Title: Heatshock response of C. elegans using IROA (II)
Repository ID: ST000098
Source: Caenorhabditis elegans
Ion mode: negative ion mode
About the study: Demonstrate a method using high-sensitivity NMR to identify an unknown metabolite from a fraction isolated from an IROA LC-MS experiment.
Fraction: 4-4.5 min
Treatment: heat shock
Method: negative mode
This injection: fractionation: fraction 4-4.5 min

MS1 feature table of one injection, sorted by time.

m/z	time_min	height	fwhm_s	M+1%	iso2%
140.8677	1.48	5.6e4	14	-	-
91.0134	1.48	5.3e4	29	-	-
213.0705	1.48	5.1e4	28	-	-
147.9387	1.48	5.1e4	39	-	-
158.8926	1.48	4.3e4	31	-	-
139.9374	1.48	4.0e4	29	-	-
324.9072	1.48	3.6e4	16	-	-
322.9124	1.48	3.6e4	14	-	-
140.0349	1.48	3.5e4	15	-	-
141.9120	1.48	3.3e4	8	-	-
249.9184	1.48	3.0e4	16	-	-
202.9603	1.48	2.4e4	8	-	-
146.9607	1.50	5.5e5	41	-	-
260.9930	1.50	2.5e5	5	-	-
266.0095	1.50	2.4e5	5	-	-
262.0015	1.50	1.9e5	5	-	-
267.0177	1.50	1.8e5	5	-	-
206.9719	1.50	1.8e5	40	-	-
242.9913	1.50	1.2e5	4	-	-
147.0253	1.50	8.2e4	7	-	-
156.8943	1.50	7.2e4	32	-	-
105.9360	1.50	6.7e4	43	-	-
146.0193	1.50	6.7e4	5	-	-
190.8908	1.50	5.9e4	14	-	-
116.0715	1.50	5.2e4	5	-	-
192.8894	1.50	5.1e4	14	-	-
256.9197	1.50	4.8e4	34	-	-
268.8674	1.50	4.6e4	31	-	-
240.9277	1.50	4.3e4	15	-	-
188.8870	1.50	4.0e4	31	-	-
164.8885	1.50	3.6e4	21	-	-
186.9387	1.50	3.4e4	15	-	-
141.0189	1.50	2.9e4	15	-	-
116.9326	1.50	2.7e4	11	-	-
308.9118	1.50	2.7e4	9	-	-
332.8681	1.50	2.5e4	11	-	-
190.9368	1.50	2.2e4	12	-	-
168.0521	1.51	3.1e5	5	-	-
178.8644	1.51	1.9e5	15	-	-
138.8706	1.51	7.2e4	14	-	-
160.8921	1.51	6.8e4	39	-	-
152.0431	1.51	6.4e4	7	-	-
100.9055	1.51	6.1e4	19	-	-
151.0397	1.51	5.8e4	9	-	-
239.0764	1.51	4.5e4	6	-	-
121.0881	1.51	4.4e4	8	-	-
164.8948	1.51	4.2e4	29	-	-
142.8962	1.51	3.4e4	13	-	-
183.0656	1.51	3.2e4	13	-	-
135.0502	1.51	3.1e4	19	-	-
213.9030	1.51	3.1e4	19	-	-
314.8727	1.51	2.8e4	12	-	-
102.9115	1.51	2.5e4	11	-	-
180.8991	1.54	5.9e5	18	-	-
323.0274	1.54	4.0e5	7	-	-
136.9093	1.54	3.6e5	18	-	-
324.0308	1.54	2.1e5	7	29	-
182.8960	1.54	1.9e5	18	-	-
332.0576	1.54	1.7e5	7	-	-
226.9651	1.54	1.6e5	34	-	-
303.9124	1.54	1.4e5	33	-	-
331.0542	1.54	1.2e5	7	-	-
146.0201	1.54	1.2e5	6	-	-
147.0263	1.54	1.2e5	6	-	-
188.8932	1.54	9.6e4	15	-	-
174.9630	1.54	9.2e4	40	-	-
145.0138	1.54	7.7e4	11	-	-
172.9291	1.54	7.0e4	22	-	-
151.0367	1.54	6.9e4	8	-	-
300.9011	1.54	6.6e4	25	-	-
330.0509	1.54	6.4e4	5	-	-
174.9335	1.54	6.1e4	11	-	-
414.8883	1.54	5.8e4	21	-	-
391.0146	1.54	5.4e4	5	-	-
150.0334	1.54	5.0e4	7	-	-
150.0304	1.54	4.4e4	7	-	-
173.9364	1.54	4.1e4	35	-	-
311.9333	1.54	4.1e4	16	-	-
182.9770	1.54	3.8e4	31	-	-
199.9354	1.54	3.8e4	15	-	-
316.8733	1.54	3.7e4	16	-	-
290.8526	1.54	3.3e4	16	-	-
116.9470	1.54	2.5e4	14	-	-
304.9130	1.55	4.4e5	35	8	-
198.9357	1.55	4.4e5	34	-	-
320.8850	1.55	3.5e5	35	-	-
326.9022	1.55	3.1e5	20	-	-
316.9467	1.55	2.5e5	20	-	-
180.8615	1.55	2.4e5	15	-	-
192.9281	1.55	2.0e5	35	-	-
246.8854	1.55	1.4e5	40	-	-
98.9073	1.55	1.3e5	16	-	-
165.9364	1.55	8.8e4	34	-	-
112.9823	1.55	8.5e4	8	-	-
352.8525	1.55	7.2e4	33	-	-
440.8872	1.55	7.1e4	21	-	-
174.9491	1.55	7.1e4	21	-	-
407.8708	1.55	6.1e4	28	-	-
246.9354	1.55	5.8e4	34	-	-
174.8285	1.55	5.7e4	14	-	-
427.8570	1.55	5.3e4	29	-	-
174.8643	1.55	4.8e4	14	-	-
294.9521	1.55	4.3e4	16	-	-
244.9469	1.55	4.3e4	16	-	-
430.8603	1.55	3.9e4	15	-	-
302.8942	1.55	3.6e4	14	-	-
266.9228	1.55	3.4e4	16	-	-
105.0380	1.55	3.0e4	8	-	-
294.8843	1.55	2.9e4	14	-	-
134.9141	1.55	2.7e4	14	-	-
258.9148	1.57	6.0e5	35	6	10
136.8627	1.57	5.8e5	18	-	-
197.9017	1.57	3.4e5	18	-	-
378.9170	1.57	2.6e5	19	-	-
188.9325	1.57	2.3e5	40	-	-
102.9491	1.57	2.2e5	41	-	-
217.8647	1.57	2.2e5	7	-	-
194.9236	1.57	9.1e4	110	-	-
359.8699	1.57	8.5e4	19	-	-
456.8596	1.57	8.2e4	18	-	-
288.9354	1.57	6.3e4	29	-	-
362.8731	1.57	6.2e4	20	-	-
282.9353	1.57	4.7e4	18	-	-
201.9317	1.57	4.5e4	33	-	-
443.8292	1.57	4.5e4	16	-	-
175.0241	1.57	4.4e4	5	-	-
413.8876	1.57	4.4e4	15	-	-
184.8891	1.57	4.3e4	14	-	-
420.8399	1.57	4.1e4	15	-	-
328.9027	1.57	3.9e4	15	-	-
482.8753	1.57	3.9e4	15	-	-
100.9040	1.57	3.6e4	14	-	-
219.8618	1.57	3.3e4	5	-	-
174.9843	1.57	3.0e4	15	-	-
524.8469	1.57	2.9e4	8	-	-
170.8703	1.59	4.0e5	16	-	-
215.8677	1.59	3.4e5	7	-	-
170.8327	1.59	2.6e5	16	-	-
178.9484	1.59	2.5e5	41	-	-
126.8806	1.59	2.5e5	16	-	-
172.8673	1.59	2.3e5	16	-	-
116.0351	1.59	2.3e5	9	-	-
128.8777	1.59	1.8e5	15	-	-
233.9298	1.59	1.7e5	32	-	-
160.8414	1.59	1.7e5	16	-	-
168.8357	1.59	1.6e5	16	-	-
162.8386	1.59	1.6e5	18	-	-
371.8996	1.59	1.2e5	25	-	-
187.8730	1.59	1.2e5	7	-	-
146.9231	1.59	1.1e5	41	-	-
144.9036	1.59	1.0e5	16	-	-
138.8687	1.59	9.0e4	16	-	-
189.8695	1.59	8.8e4	7	-	-
182.8586	1.59	8.3e4	15	-	-
205.8389	1.59	7.0e4	6	-	-
336.8570	1.59	6.0e4	25	-	-
189.9309	1.59	6.0e4	88	-	-
164.8355	1.59	5.6e4	16	-	-
118.0415	1.59	5.2e4	8	-	-
297.8996	1.59	5.2e4	25	-	-
104.9282	1.59	5.1e4	145	-	-
247.9228	1.59	4.8e4	35	-	-
184.0221	1.59	4.5e4	5	-	-
234.9109	1.59	4.4e4	16	-	-
125.8987	1.59	3.2e4	13	-	-
168.8749	1.59	2.7e4	13	-	-
148.9423	1.59	2.5e4	6	-	-
192.9704	1.59	2.3e4	6	-	-
222.0990	1.61	6.8e4	5	-	-
360.7134	1.61	4.2e4	16	-	-
127.0033	1.61	4.1e4	41	-	-
228.0620	1.63	4.4e4	8	-	-
139.0396	1.63	3.0e4	15	-	-
186.9223	1.65	4.3e5	5	-	-
203.0042	1.65	2.0e5	6	-	-
185.0118	1.65	1.5e5	5	-	-
221.9916	1.65	1.5e5	7	-	-
368.9491	1.65	1.1e5	5	-	-
222.9743	1.65	9.7e4	6	-	-
190.9097	1.65	9.1e4	5	-	-
134.0303	1.65	7.9e4	5	-	-
190.9180	1.65	7.3e4	7	-	-
435.9283	1.65	7.2e4	5	-	-
307.0337	1.67	6.7e5	5	-	-
208.9825	1.67	5.5e5	6	-	-
375.0209	1.67	5.4e5	5	-	-
299.9539	1.67	5.3e5	5	-	-
160.0214	1.67	5.1e5	7	-	-
178.9198	1.67	5.0e5	5	-	-
171.9464	1.67	4.6e5	7	-	-
337.0118	1.67	4.5e5	5	-	-
278.9798	1.67	4.1e5	5	-	-
186.0450	1.67	4.1e5	5	-	-
300.9621	1.67	3.5e5	5	-	-
228.9412	1.67	3.3e5	6	-	-
135.0267	1.67	3.3e5	6	-	-
148.9796	1.67	3.2e5	7	-	-
234.9766	1.67	3.1e5	5	-	-
144.9589	1.67	3.0e5	7	-	-
367.9413	1.67	2.8e5	5	-	-
